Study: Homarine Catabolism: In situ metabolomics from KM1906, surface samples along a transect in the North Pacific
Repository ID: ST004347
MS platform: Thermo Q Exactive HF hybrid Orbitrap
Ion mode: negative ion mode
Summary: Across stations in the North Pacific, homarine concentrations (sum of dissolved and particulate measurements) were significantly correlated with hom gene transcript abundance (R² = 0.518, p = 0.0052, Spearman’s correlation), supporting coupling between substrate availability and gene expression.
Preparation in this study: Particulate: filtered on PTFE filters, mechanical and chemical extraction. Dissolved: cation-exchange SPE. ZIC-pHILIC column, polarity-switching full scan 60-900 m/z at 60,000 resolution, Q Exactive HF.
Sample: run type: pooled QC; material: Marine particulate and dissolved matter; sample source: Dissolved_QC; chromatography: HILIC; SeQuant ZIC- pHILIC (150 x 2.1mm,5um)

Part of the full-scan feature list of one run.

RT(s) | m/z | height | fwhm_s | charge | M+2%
865 | 190.073 | 6.4e4 | 11 | - | -
865 | 149.046 | 6.4e4 | 21 | - | -
865 | 146.072 | 5.2e4 | 6 | - | -
865 | 135.055 | 5.1e4 | 5 | - | -
865 | 97.040 | 5.0e4 | 6 | - | -
865 | 201.077 | 4.5e4 | 10 | - | -
866 | 68.013 | 2.4e5 | 7 | - | -
866 | 65.013 | 2.2e5 | 5 | - | -
866 | 136.051 | 1.9e5 | 7 | - | -
866 | 82.029 | 1.8e5 | 14 | - | -
866 | 66.009 | 1.7e5 | 4 | - | -
866 | 122.035 | 1.5e5 | 7 | - | -
866 | 121.051 | 1.5e5 | 14 | - | -
866 | 134.035 | 1.4e5 | 7 | - | -
866 | 82.040 | 1.3e5 | 7 | - | -
866 | 159.067 | 1.2e5 | 10 | - | -
866 | 95.024 | 1.2e5 | 6 | - | -
866 | 107.024 | 1.2e5 | 7 | - | -
866 | 243.992 | 1.1e5 | 14 | - | -
866 | 110.035 | 1.1e5 | 7 | - | -
866 | 108.019 | 1.1e5 | 6 | - | -
866 | 133.051 | 1.0e5 | 9 | - | -
866 | 65.997 | 9.8e4 | 13 | - | -
866 | 161.045 | 9.0e4 | 37 | - | -
866 | 444.905 | 8.0e4 | 12 | - | -
866 | 177.078 | 7.5e4 | 10 | - | -
867 | 92.024 | 2.2e5 | 7 | - | -
867 | 81.045 | 1.2e5 | 7 | - | -
867 | 189.077 | 9.1e4 | 7 | - | -
867 | 209.976 | 8.9e4 | 19 | - | -
867 | 121.040 | 6.9e4 | 10 | - | -
867 | 94.029 | 4.8e4 | 15 | - | -
867 | 111.019 | 4.6e4 | 11 | - | -
867 | 418.908 | 4.2e4 | 10 | - | -
868 | 195.051 | 1.7e5 | 33 | - | -
868 | 150.066 | 1.1e5 | 10 | - | -
868 | 147.067 | 9.3e4 | 14 | - | -
868 | 90.009 | 8.2e4 | 39 | - | -
868 | 125.035 | 5.3e4 | 7 | - | -
868 | 72.008 | 4.0e4 | 13 | - | -
869 | 148.051 | 2.0e5 | 7 | - | -
869 | 186.078 | 1.2e5 | 9 | - | -
869 | 175.061 | 1.2e5 | 9 | - | -
869 | 137.035 | 7.3e4 | 18 | - | -
869 | 173.082 | 7.1e4 | 18 | - | -
869 | 99.019 | 6.5e4 | 7 | - | -
869 | 102.055 | 5.6e4 | 19 | - | -
869 | 119.024 | 4.4e4 | 14 | - | -
870 | 394.975 | 5.4e4 | 34 | - | -
870 | 128.034 | 3.9e4 | 8 | - | -
871 | 61.017 | 1.9e5 | 17 | - | -
871 | 129.018 | 8.6e4 | 98 | - | -
871 | 212.236 | 5.9e4 | 13 | - | -
871 | 110.939 | 4.1e4 | 14 | - | -
872 | 174.954 | 2.5e5 | 76 | - | -
872 | 297.918 | 7.6e4 | 11 | - | -
872 | 370.869 | 6.9e4 | 36 | - | -
872 | 311.902 | 6.3e4 | 33 | - | -
872 | 63.961 | 4.1e4 | 10 | - | -
873 | 292.892 | 1.8e5 | 31 | - | -
873 | 141.000 | 1.5e5 | 19 | - | -
873 | 173.008 | 6.5e4 | 26 | - | -
873 | 152.002 | 6.4e4 | 24 | - | -
874 | 235.953 | 2.0e5 | 38 | - | -
874 | 233.924 | 1.0e5 | 35 | - | -
874 | 474.843 | 8.7e4 | 36 | - | -
874 | 211.911 | 6.1e4 | 15 | - | -
874 | 294.904 | 5.2e4 | 10 | - | -
874 | 143.034 | 3.9e4 | 25 | - | -
875 | 114.935 | 2.4e5 | 61 | - | -
875 | 166.965 | 1.7e5 | 18 | - | -
875 | 208.934 | 5.4e4 | 26 | - | -
875 | 135.035 | 4.5e4 | 14 | - | -
875 | 440.873 | 4.2e4 | 7 | - | -
875 | 125.023 | 4.1e4 | 10 | - | -
875 | 228.051 | 4.0e4 | 10 | - | -
876 | 127.075 | 4.6e4 | 22 | - | -
876 | 61.116 | 4.6e4 | 10 | - | -
877 | 155.946 | 1.6e5 | 48 | - | -
877 | 156.954 | 8.1e4 | 85 | - | -
877 | 237.124 | 7.8e4 | 120 | - | -
878 | 194.939 | 2.3e5 | 87 | - | -
878 | 187.024 | 1.0e5 | 10 | - | -
878 | 125.899 | 8.4e4 | 22 | - | -
878 | 219.051 | 6.9e4 | 27 | - | -
878 | 406.903 | 6.2e4 | 35 | - | -
878 | 148.112 | 5.2e4 | 5 | - | -
879 | 310.902 | 2.7e5 | 40 | - | -
879 | 235.121 | 6.6e4 | 28 | - | -
880 | 171.102 | 4.9e4 | 11 | - | -
881 | 147.029 | 1.9e5 | 40 | - | -
881 | 156.943 | 1.1e5 | 33 | - | -
881 | 174.961 | 5.9e4 | 25 | - | -
881 | 141.937 | 4.1e4 | 6 | - | -
882 | 99.044 | 5.2e4 | 8 | - | -
882 | 184.967 | 4.2e4 | 12 | - | -
882 | 112.998 | 4.0e4 | 7 | - | -
883 | 162.959 | 2.2e5 | 92 | - | -
883 | 122.967 | 1.8e5 | 27 | - | -
883 | 188.939 | 1.4e5 | 62 | - | -
883 | 138.987 | 4.4e4 | 10 | - | -
883 | 209.009 | 2.7e5 | 15 | - | -
883 | 141.000 | 1.6e5 | 23 | - | -
883 | 234.932 | 9.2e4 | 32 | - | -
883 | 187.097 | 7.2e4 | 102 | - | -
883 | 173.045 | 7.2e4 | 36 | - | -
883 | 293.891 | 4.8e4 | 19 | - | -
883 | 112.985 | 4.2e4 | 28 | - | -
884 | 398.873 | 8.6e4 | 41 | - | -
884 | 380.863 | 8.4e4 | 90 | - | -
884 | 337.897 | 5.0e4 | 15 | - | -
885 | 65.997 | 6.8e4 | 8 | - | -
885 | 312.899 | 4.7e4 | 17 | - | -
887 | 165.019 | 2.2e5 | 39 | - | -
887 | 297.918 | 5.8e4 | 9 | - | -
887 | 63.961 | 4.7e4 | 14 | - | -
888 | 131.035 | 2.1e5 | 4 | - | -
888 | 118.040 | 2.1e5 | 13 | - | -
888 | 92.024 | 2.0e5 | 8 | - | -
888 | 68.013 | 1.9e5 | 8 | - | -
888 | 133.051 | 1.6e5 | 9 | - | -
888 | 157.051 | 1.5e5 | 8 | - | -
888 | 186.078 | 1.1e5 | 8 | - | -
888 | 147.067 | 9.7e4 | 8 | - | -
888 | 199.007 | 7.3e4 | 42 | - | -
888 | 146.072 | 6.7e4 | 21 | - | -
888 | 173.082 | 6.4e4 | 10 | - | -
888 | 254.884 | 6.1e4 | 43 | - | -
888 | 144.056 | 6.0e4 | 10 | - | -
888 | 198.078 | 5.2e4 | 7 | - | -
888 | 133.040 | 4.0e4 | 6 | - | -
889 | 94.029 | 4.0e4 | 10 | - | -
890 | 294.904 | 5.0e4 | 9 | - | -
890 | 135.044 | 4.8e4 | 6 | - | -
891 | 126.904 | 7.0e4 | 12 | - | -
891 | 116.939 | 5.8e4 | 19 | - | -
892 | 234.921 | 8.6e4 | 50 | - | -
892 | 110.939 | 5.6e4 | 8 | - | -
892 | 227.287 | 5.6e4 | 11 | - | -
892 | 281.249 | 5.1e4 | 18 | - | -
892 | 226.875 | 4.6e4 | 8 | - | -
893 | 313.931 | 1.3e5 | 40 | - | -
893 | 386.833 | 1.2e5 | 22 | - | -
895 | 157.086 | 4.9e4 | 8 | - | -
895 | 223.987 | 4.3e4 | 9 | - | -
896 | 388.833 | 1.9e5 | 26 | - | -
896 | 387.834 | 1.7e5 | 24 | - | -
896 | 228.932 | 1.5e5 | 85 | - | -
896 | 392.835 | 1.2e5 | 20 | - | -
896 | 205.035 | 8.6e4 | 33 | - | -
896 | 138.987 | 4.5e4 | 6 | - | -
896 | 152.035 | 4.4e4 | 14 | - | -
896 | 128.034 | 4.2e4 | 16 | - | -
896 | 124.051 | 4.0e4 | 8 | - | -
897 | 389.834 | 1.4e5 | 25 | - | -
897 | 396.825 | 7.8e4 | 16 | - | -
897 | 211.912 | 7.0e4 | 17 | - | -
897 | 360.889 | 4.4e4 | 10 | - | -
897 | 74.024 | 4.3e4 | 8 | - | -
898 | 310.855 | 2.7e5 | 27 | - | -
898 | 160.892 | 2.1e5 | 19 | - | -
898 | 311.856 | 1.9e5 | 24 | - | -
898 | 317.849 | 1.9e5 | 21 | - | -
898 | 312.849 | 1.5e5 | 18 | - | -
898 | 206.163 | 8.1e4 | 8 | - | -
898 | 283.630 | 4.9e4 | 38 | - | -
899 | 314.858 | 1.7e5 | 24 | - | -
899 | 384.835 | 1.6e5 | 25 | - | -
899 | 158.892 | 1.3e5 | 20 | - | -
899 | 93.017 | 6.3e4 | 9 | - | -
899 | 212.240 | 5.5e4 | 7 | - | -
899 | 242.176 | 5.3e4 | 25 | - | -
899 | 137.035 | 4.7e4 | 9 | - | -
900 | 162.893 | 2.7e5 | 21 | - | -
900 | 306.857 | 2.1e5 | 26 | - | -
900 | 61.017 | 1.7e5 | 16 | - | -
900 | 308.856 | 1.5e5 | 23 | - | -
900 | 164.895 | 1.2e5 | 18 | - | -
900 | 171.102 | 5.2e4 | 11 | - | -
900 | 125.035 | 4.3e4 | 10 | - | -
901 | 116.982 | 1.6e5 | 35 | - | -
901 | 314.848 | 1.5e5 | 21 | - | -
901 | 161.893 | 1.1e5 | 21 | - | -
901 | 61.017 | 1.1e5 | 8 | - | -
901 | 357.885 | 6.4e4 | 36 | - | -
901 | 111.008 | 5.8e4 | 45 | - | -
901 | 235.872 | 4.6e4 | 11 | - | -
901 | 391.833 | 4.2e4 | 15 | - | -
901 | 241.870 | 6.7e4 | 17 | - | -
902 | 156.894 | 1.8e5 | 20 | - | -
902 | 320.851 | 1.3e5 | 23 | - | -
902 | 420.855 | 9.1e4 | 17 | - | -
902 | 235.121 | 6.0e4 | 60 | - | -
902 | 116.959 | 4.1e4 | 10 | - | -
903 | 309.856 | 2.6e5 | 25 | - | -
904 | 123.901 | 1.3e5 | 41 | - | -
904 | 215.010 | 6.8e4 | 13 | - | -
904 | 94.029 | 4.3e4 | 8 | - | -
905 | 315.849 | 2.5e5 | 21 | - | -
905 | 159.893 | 2.2e5 | 20 | - | -
